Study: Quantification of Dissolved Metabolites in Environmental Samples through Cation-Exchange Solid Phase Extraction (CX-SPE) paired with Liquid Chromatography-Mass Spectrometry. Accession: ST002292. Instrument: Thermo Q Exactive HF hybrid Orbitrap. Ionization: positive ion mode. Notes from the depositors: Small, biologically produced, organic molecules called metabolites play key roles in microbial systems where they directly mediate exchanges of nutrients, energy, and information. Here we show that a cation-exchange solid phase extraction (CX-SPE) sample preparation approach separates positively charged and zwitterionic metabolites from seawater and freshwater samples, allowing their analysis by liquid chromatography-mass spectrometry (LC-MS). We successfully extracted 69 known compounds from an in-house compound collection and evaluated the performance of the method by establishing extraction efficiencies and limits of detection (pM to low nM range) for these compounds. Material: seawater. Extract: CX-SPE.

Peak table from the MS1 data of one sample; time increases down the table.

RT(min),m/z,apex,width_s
21.38,119.040,3.1e4,133
21.38,244.906,2.3e4,179
21.38,526.884,2.2e4,60
21.38,103.956,1.9e4,39
21.38,486.865,1.8e4,137
21.38,382.849,1.5e4,106
21.38,296.045,1.4e4,11
21.39,113.108,6.5e4,142
21.39,318.900,6.1e4,168
21.39,250.892,4.8e4,204
21.39,402.883,3.7e4,138
21.39,290.884,2.7e4,158
21.39,308.886,2.7e4,105
21.39,380.900,2.7e4,67
21.39,240.918,2.5e4,75
21.39,328.843,2.0e4,81
21.39,416.842,1.8e4,10
21.39,458.025,1.6e4,38
21.39,184.181,1.6e4,96
21.39,297.960,1.5e4,62
21.39,137.050,1.4e4,16
21.41,181.033,9.5e4,238
21.41,189.020,2.6e4,297
21.41,242.914,1.4e4,10
21.41,296.926,1.4e4,58
21.46,226.905,3.8e4,176
21.46,146.926,2.1e4,194
21.48,157.029,3.2e4,173
21.48,206.046,1.3e4,227
21.49,164.007,9.3e4,739
21.49,340.882,9.0e4,176
21.49,310.877,8.9e4,168
21.49,374.904,2.4e4,81
21.49,446.846,2.1e4,137
21.49,191.018,1.4e4,20
21.52,151.098,9.3e4,4
21.52,153.114,7.7e4,3
21.52,142.098,7.2e4,6
21.52,117.102,6.7e4,4
21.52,150.103,5.7e4,4
21.52,93.045,4.8e4,5
21.52,101.108,4.1e4,4
21.52,140.118,3.7e4,5
21.52,97.051,2.3e4,19
